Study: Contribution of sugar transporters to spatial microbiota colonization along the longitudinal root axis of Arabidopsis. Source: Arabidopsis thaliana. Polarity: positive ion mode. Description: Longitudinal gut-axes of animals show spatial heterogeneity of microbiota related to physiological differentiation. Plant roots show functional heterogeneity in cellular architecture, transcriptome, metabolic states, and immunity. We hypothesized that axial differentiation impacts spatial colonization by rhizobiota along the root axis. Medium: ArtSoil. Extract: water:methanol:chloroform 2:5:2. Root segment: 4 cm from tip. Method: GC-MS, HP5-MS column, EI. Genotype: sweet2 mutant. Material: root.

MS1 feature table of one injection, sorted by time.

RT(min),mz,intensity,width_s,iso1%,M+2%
13.28,174.1,4.0e3,2,-,-
13.30,257.1,1.8e3,2,-,-
13.31,416.1,1.3e3,1,37,-
13.34,217.1,5.5e3,2,-,-
13.35,218.0,1.5e3,2,-,-
13.37,271.2,1.6e3,2,29,-
13.38,66.9,1.4e3,2,-,-
13.39,295.0,1.8e3,2,-,-
13.41,66.8,1.9e3,1,-,-
13.41,205.1,7.4e3,2,21,-
13.41,394.2,2.4e3,2,-,-
13.41,189.0,1.8e3,3,-,-
13.41,333.1,1.4e3,2,-,-
13.42,217.0,5.7e3,2,26,-
13.42,319.1,1.5e3,2,-,-
13.42,395.1,1.3e3,2,-,-
13.42,88.0,1.5e3,4,-,-
13.42,145.0,1.2e3,2,-,-
13.43,116.0,8.4e3,2,-,-
13.43,161.0,3.4e3,2,20,-
13.43,104.0,1.8e3,3,-,-
13.44,345.0,1.3e3,2,-,-
13.45,66.9,1.8e3,9,-,-
13.45,98.1,1.2e3,2,-,-
13.48,231.1,3.8e3,3,-,-
13.49,259.1,6.4e3,2,26,14
13.49,349.2,4.2e3,2,37,19
13.49,173.0,2.1e3,3,-,-
13.50,187.0,1.4e3,4,-,-
13.50,186.0,3.7e3,2,-,-
13.51,243.1,9.6e3,2,-,-
13.51,307.1,7.8e3,2,28,14
13.51,189.0,6.4e3,2,-,-
13.51,293.1,5.3e3,2,-,-
13.51,305.1,3.2e3,2,-,-
13.51,190.0,1.7e3,2,-,-
13.51,421.1,1.5e3,2,37,-
13.51,430.1,1.2e3,1,28,-
13.51,222.0,1.2e3,3,-,-
13.52,334.1,6.4e3,2,-,-
13.52,393.1,2.8e3,2,-,-
13.52,294.1,2.5e3,2,30,-
13.52,331.0,1.9e3,2,-,-
13.52,192.0,1.2e3,3,-,-
13.52,117.0,9.8e3,3,-,-
13.52,394.2,8.6e3,2,43,24
13.52,319.1,8.3e3,2,28,16
13.52,335.1,3.1e3,2,30,12
13.52,306.1,2.2e3,2,-,-
13.52,277.1,2.0e3,2,-,-
13.52,322.1,2.0e3,2,32,20
13.52,511.2,1.9e3,2,-,-
13.52,191.0,4.8e3,3,-,-
13.52,221.0,4.5e3,3,-,-
13.52,266.0,2.4e3,2,-,-
13.52,192.9,1.8e3,2,24,-
13.53,389.1,1.8e3,2,40,19
13.53,314.0,1.8e3,2,-,-
13.53,208.9,1.3e3,3,-,-
13.53,315.1,9.3e3,2,27,17
13.53,101.0,8.2e3,3,-,-
13.53,211.0,5.2e3,2,-,-
13.53,256.0,3.7e3,2,-,-
13.53,387.1,3.5e3,2,42,-
13.53,328.0,2.8e3,1,-,-
13.53,241.0,2.6e3,2,-,-
13.53,373.1,2.1e3,2,-,-
13.53,285.0,1.8e3,2,25,25
13.53,225.0,1.5e3,2,-,-
13.53,194.9,1.1e3,2,-,-
13.53,342.0,1.1e3,2,-,-
13.53,445.2,6.9e3,1,38,22
13.53,370.1,6.3e3,1,28,15
13.53,341.0,2.7e3,3,-,-
13.53,283.0,1.2e3,2,-,-
13.54,212.0,1.1e3,4,-,-
13.55,110.0,1.2e3,8,-,-
13.56,132.0,7.4e3,2,-,-
13.56,142.0,7.2e3,2,-,-
13.56,83.1,5.1e3,2,-,-
13.56,140.0,4.2e3,2,-,-
13.56,291.1,3.6e3,2,-,-
13.56,172.0,3.1e3,2,-,-
13.56,200.0,1.3e3,2,-,-
13.56,160.0,1.2e3,2,-,-
13.56,204.1,9.4e3,2,-,-
13.56,301.1,9.3e3,3,-,-
13.56,130.0,9.1e3,3,-,-
13.56,115.0,8.9e3,2,-,-
13.56,116.0,8.3e3,2,-,-
13.56,273.1,8.3e3,2,25,14
13.56,72.1,7.1e3,2,-,-
13.56,188.0,6.5e3,2,-,-
13.56,216.1,5.5e3,2,-,-
13.56,228.1,5.4e3,2,-,-
13.56,344.1,5.3e3,2,-,-
13.56,113.0,4.3e3,3,-,-
13.56,272.1,4.1e3,2,-,-
13.56,84.0,4.1e3,3,-,-
13.56,173.1,3.8e3,2,-,-
13.56,231.0,3.7e3,2,-,-
13.56,112.0,3.4e3,2,-,-
13.56,302.1,3.2e3,2,-,-
13.56,61.0,2.9e3,4,-,-
13.56,86.0,2.6e3,3,-,-
13.56,345.1,2.3e3,3,-,-
13.56,153.0,1.8e3,2,-,-
13.56,202.1,1.8e3,2,-,-
13.56,167.0,1.7e3,2,-,-
13.56,141.1,1.6e3,3,-,-
13.56,213.0,1.5e3,3,-,-
13.56,215.0,1.4e3,3,-,-
13.56,90.0,1.3e3,3,-,-
13.56,129.0,9.0e3,8,-,-
13.56,362.2,7.4e3,2,34,19
13.56,244.1,4.4e3,2,-,-
13.56,258.0,3.2e3,2,-,-
13.56,102.0,2.8e3,5,-,-
13.56,144.0,2.6e3,2,-,-
13.56,98.0,2.4e3,2,-,-
13.56,70.0,2.4e3,4,-,-
13.56,303.1,2.0e3,4,-,-
13.56,259.1,1.9e3,2,-,-
13.56,174.0,1.9e3,2,-,-
13.56,118.0,1.9e3,5,-,-
13.56,183.0,1.6e3,2,-,-
13.56,214.0,1.5e3,2,-,-
13.56,239.0,1.3e3,1,-,-
13.57,151.0,1.4e3,5,-,-
13.57,107.9,1.2e3,4,-,-
13.57,257.1,8.9e3,2,-,-
13.57,163.0,2.2e3,2,-,-
13.57,177.0,1.3e3,3,-,-
13.57,191.1,9.1e3,2,24,-
13.57,233.1,4.9e3,2,-,-
13.57,234.1,1.8e3,2,-,-
13.57,318.1,1.7e3,2,-,-
13.57,317.1,1.6e3,2,-,-
13.58,305.1,9.2e3,1,29,20
13.58,143.0,3.6e3,3,-,-
13.58,169.0,3.5e3,2,-,-
13.58,255.0,1.5e3,3,-,-
13.58,81.0,1.4e3,3,-,-
13.58,346.1,1.2e3,3,-,-
13.58,331.1,2.5e3,2,35,-
13.59,253.0,2.9e3,2,-,-
13.60,66.9,1.4e3,2,-,-
13.62,307.1,2.3e3,2,-,-
13.62,292.1,9.3e3,2,28,15
13.62,333.1,1.7e3,3,-,-
13.63,277.1,1.6e3,2,-,-
13.63,204.1,5.0e3,2,-,-
13.64,247.1,3.8e3,2,25,-
13.65,85.1,5.2e3,2,-,-
13.65,99.1,2.2e3,3,-,-
13.66,71.1,7.2e3,2,-,-
13.66,66.9,1.6e3,3,-,-
13.67,205.1,1.1e3,1,-,-
13.68,152.0,1.6e3,4,-,-
13.68,140.0,1.4e3,2,-,-
13.68,317.1,4.6e3,2,27,16
13.68,221.0,4.0e3,2,-,-
13.68,201.1,3.0e3,2,22,-
13.68,66.9,1.9e3,10,-,-
13.69,251.0,2.5e3,1,-,-
13.69,188.0,2.4e3,2,-,-
13.69,257.1,2.3e3,3,-,-
13.69,220.0,1.6e3,2,-,-
13.70,356.0,1.5e3,1,-,-
13.74,276.0,1.2e3,3,-,-
13.74,174.0,1.2e3,2,-,-
13.75,205.1,2.9e3,2,-,-
13.75,305.1,2.6e3,2,-,-
13.75,307.1,2.6e3,2,34,14
13.75,277.1,1.8e3,2,-,-
13.75,219.0,1.5e3,2,-,-
13.75,333.1,2.3e3,2,36,18
13.75,189.0,2.2e3,3,-,-
13.75,206.0,1.1e3,3,-,-
13.82,119.0,4.4e3,2,-,-
13.82,93.1,8.2e3,2,-,-
13.82,94.0,6.1e3,2,-,-
13.82,65.1,5.7e3,2,-,-
13.82,107.0,5.2e3,3,-,-
13.82,95.0,1.3e3,3,-,-
13.83,92.0,2.4e3,2,-,-
13.83,186.0,1.4e3,2,-,-
13.83,63.0,1.4e3,3,-,-
13.83,108.0,1.1e3,6,-,-
13.84,82.0,1.5e3,3,-,-
13.84,156.0,1.5e3,3,-,-
13.84,154.0,1.2e3,3,-,-
13.84,128.1,7.8e3,2,-,-
13.84,172.0,3.2e3,2,-,-
13.84,218.1,2.2e3,2,-,-
13.84,216.0,1.5e3,3,-,-
13.85,244.1,8.2e3,2,26,14
13.85,129.0,3.3e3,2,-,-
13.85,258.1,4.6e3,2,23,15
13.85,302.1,2.8e3,3,29,18
13.85,276.0,1.8e3,4,30,22
13.85,219.1,1.4e3,2,-,-
13.85,392.2,3.8e3,3,40,20
13.87,204.1,8.2e3,2,25,11
13.89,429.1,7.8e3,2,41,-
13.89,221.0,4.7e3,2,25,17
13.89,401.0,1.3e3,2,-,-
13.89,355.0,4.3e3,2,-,-
13.89,341.0,3.2e3,2,-,-
13.89,281.0,2.7e3,2,-,-
13.89,431.1,2.4e3,2,32,13
13.89,356.0,1.8e3,2,-,-
13.89,341.9,1.3e3,2,-,-
13.91,118.0,1.7e3,3,-,-
13.92,203.0,1.2e3,2,-,-
13.92,270.1,4.3e3,2,-,-
13.92,231.0,1.7e3,1,-,-
13.92,217.1,6.3e3,2,-,-
13.92,246.1,6.2e3,2,27,12
13.92,230.0,2.9e3,1,-,-
13.92,299.0,2.5e3,2,29,-
13.92,143.0,2.4e3,2,-,-
13.92,255.0,2.0e3,2,-,-
13.92,102.0,2.0e3,2,-,-
13.92,318.1,1.9e3,1,-,-
13.92,227.0,1.7e3,2,-,-
13.92,357.0,1.6e3,4,37,22
13.92,243.1,1.4e3,2,-,-
13.93,305.1,3.7e3,2,27,-
13.93,360.1,2.0e3,1,30,20
13.93,218.0,1.7e3,2,-,-
13.93,271.0,1.5e3,1,-,-
13.93,345.1,1.2e3,1,35,-
13.94,140.0,1.4e3,2,-,-
13.96,192.9,2.2e3,2,-,-
13.97,142.0,1.9e3,4,-,-
13.97,174.0,1.5e3,2,-,-
13.97,199.0,1.9e3,5,-,-
13.97,191.1,9.3e3,2,23,-
13.99,157.0,2.6e3,3,-,-
13.99,219.0,1.6e3,4,-,-
13.99,256.0,1.5e3,2,-,-
14.00,292.1,2.1e3,2,27,19
14.00,99.0,1.4e3,3,-,-
14.01,129.0,4.7e3,3,-,-
14.01,221.1,4.6e3,3,-,-
14.01,231.1,3.9e3,2,-,-
14.01,333.1,3.2e3,2,32,-
14.01,285.0,2.2e3,2,29,28
14.01,189.0,1.9e3,4,-,-
14.01,229.0,1.9e3,2,-,-
14.01,222.0,1.6e3,3,-,-
14.01,190.0,1.5e3,3,-,-
14.01,211.0,9.3e3,2,18,18
14.01,465.2,7.3e3,2,42,27
14.01,257.0,6.3e3,2,-,-
14.01,305.1,5.8e3,2,32,20
14.01,183.0,5.8e3,2,-,-
14.01,66.9,3.1e3,3,-,-
14.01,143.0,2.5e3,3,-,-
14.01,319.1,2.2e3,2,31,26
14.01,303.1,2.0e3,2,30,-
14.01,259.0,2.0e3,2,-,-
14.01,258.0,1.9e3,3,-,-
14.01,215.0,1.6e3,3,-,-
14.01,301.0,1.6e3,2,-,-
14.01,111.0,1.1e3,2,-,-
14.01,185.0,1.9e3,3,-,-
14.01,232.0,1.1e3,2,-,-
14.02,151.0,1.3e3,3,-,-
14.07,144.0,1.4e3,3,-,-
14.07,242.1,1.7e3,2,-,-
14.07,110.0,1.5e3,4,-,-
14.08,160.1,6.4e3,2,-,-
14.08,145.0,4.2e3,2,-,-
14.08,116.0,2.3e3,3,-,-
14.08,256.1,1.8e3,2,-,-
14.08,201.0,1.6e3,2,-,-
14.08,161.0,1.5e3,2,-,-
14.08,95.0,1.1e3,4,-,-
14.08,129.0,6.0e3,2,-,-
14.08,346.2,2.5e3,2,34,18
14.08,257.1,1.6e3,2,-,-
14.09,132.0,7.7e3,2,-,-
14.09,262.1,1.7e3,2,-,-
14.09,98.0,1.4e3,7,-,-
14.09,185.0,1.3e3,1,-,-
14.09,83.0,1.1e3,3,-,-
14.09,300.2,1.5e3,2,-,-
14.09,81.0,1.1e3,4,-,-
14.09,179.0,1.3e3,3,-,-
14.10,217.1,7.6e3,3,-,-
14.10,204.0,2.6e3,3,-,-
14.10,194.0,1.5e3,2,-,-
14.10,218.1,3.0e3,3,-,-
14.10,224.1,3.6e3,2,26,22
14.10,191.0,2.7e3,5,-,-
14.11,209.1,4.4e3,3,-,-
14.11,210.1,1.2e3,2,-,-
14.11,118.0,5.2e3,3,-,-
14.11,219.1,2.7e3,3,-,-
14.12,333.1,5.6e3,2,-,-
14.12,335.1,1.4e3,2,-,-
14.12,231.0,1.4e3,3,-,-
14.12,292.1,6.1e3,2,30,15
14.12,334.1,2.1e3,2,-,-
14.12,305.0,2.0e3,2,-,-
14.15,146.0,3.1e3,2,-,-
14.20,174.0,1.5e3,2,-,-
14.26,146.1,6.6e3,3,-,-
14.26,379.1,2.1e3,2,33,19
14.28,218.1,3.6e3,3,-,-
14.28,101.0,4.9e3,3,-,-
14.28,116.0,4.3e3,2,-,-
14.28,191.0,4.3e3,3,-,-
14.28,176.0,4.3e3,2,-,-
14.28,214.0,2.8e3,2,-,-
14.28,230.0,2.4e3,2,-,-
14.28,203.0,1.5e3,3,-,-
14.28,422.1,1.3e3,2,38,-
14.28,206.0,1.2e3,3,-,-
14.28,89.0,9.2e3,2,12,24
14.28,217.1,7.5e3,4,-,-
14.28,189.0,5.4e3,2,-,-
14.28,244.1,2.6e3,3,-,-
14.28,188.1,2.2e3,3,-,-
14.28,219.0,2.1e3,7,-,-
14.28,83.0,2.0e3,3,-,-
14.28,102.0,2.0e3,4,-,-
14.28,145.0,1.9e3,2,-,-
14.28,200.0,1.7e3,2,-,-
14.28,144.0,1.4e3,3,-,-
14.28,229.0,1.4e3,2,-,-
14.28,104.0,1.4e3,2,-,-
14.28,177.0,1.2e3,2,-,-
14.29,231.1,9.4e3,2,-,-
14.29,143.0,6.9e3,2,-,-
14.29,247.1,6.4e3,3,23,-
14.29,204.0,4.1e3,3,-,-
14.29,172.1,4.0e3,2,-,-
14.29,156.0,3.8e3,2,-,-
14.29,264.1,3.1e3,2,-,-
14.29,232.1,2.6e3,2,-,-
14.29,288.1,2.5e3,2,-,-
14.29,258.0,2.5e3,2,-,-
14.29,163.0,2.3e3,3,-,-
14.29,113.0,2.2e3,3,-,-
14.29,332.0,2.0e3,2,-,-
14.29,215.1,1.8e3,2,-,-
14.29,272.1,1.7e3,2,-,-
14.29,233.0,1.7e3,2,-,-
14.29,99.0,1.6e3,3,-,-
14.29,406.1,1.4e3,2,40,-
14.29,256.0,1.3e3,3,-,-
14.29,259.0,1.2e3,2,-,-
14.29,103.0,8.7e3,3,-,-
14.29,205.1,4.4e3,2,-,-
14.29,257.0,2.9e3,2,-,-
14.29,119.0,2.3e3,3,-,-
14.29,117.9,1.8e3,4,-,-
14.29,234.0,1.7e3,2,-,-
14.29,228.0,1.7e3,2,-,-
14.29,190.0,1.7e3,3,-,-
14.29,155.0,1.5e3,5,-,-
14.29,347.1,1.4e3,2,33,-
14.29,304.0,1.2e3,2,-,-
14.29,216.0,1.7e3,2,-,-
14.29,433.1,1.6e3,2,45,-
14.32,275.0,1.3e3,2,-,-
14.32,252.9,1.2e3,3,-,-
14.32,333.0,1.1e3,4,-,-
14.33,210.9,3.4e3,2,15,20
14.33,226.9,1.5e3,2,-,-
14.35,347.1,1.3e3,2,-,-
14.36,192.0,1.9e3,3,-,-
14.36,279.1,3.5e3,2,27,-
14.36,146.1,3.9e3,2,-,-
14.38,295.0,2.5e3,2,31,19
14.39,221.0,6.8e3,2,26,12
14.39,281.0,2.7e3,3,28,30
14.39,242.0,2.0e3,2,-,-
14.39,243.0,2.1e3,2,-,-
14.39,271.0,1.9e3,2,-,-
14.39,159.0,1.6e3,2,-,-
14.39,244.0,1.4e3,2,-,-
14.39,369.1,1.3e3,2,-,-
14.39,335.1,4.0e3,2,32,23
14.40,345.1,1.2e3,4,-,-
14.40,307.1,1.6e3,2,-,-
14.43,327.0,1.2e3,2,32,-
14.44,213.0,2.0e3,2,-,-
14.44,228.1,3.8e3,2,26,-
14.46,241.0,1.1e3,2,-,-
14.48,179.0,1.8e3,2,-,-
14.48,85.1,4.2e3,3,-,-
14.48,71.1,5.4e3,2,-,-
14.50,316.1,8.5e3,2,30,16
14.50,246.0,2.5e3,2,-,-
14.51,245.0,4.6e3,2,-,-
14.51,258.0,1.5e3,2,-,-
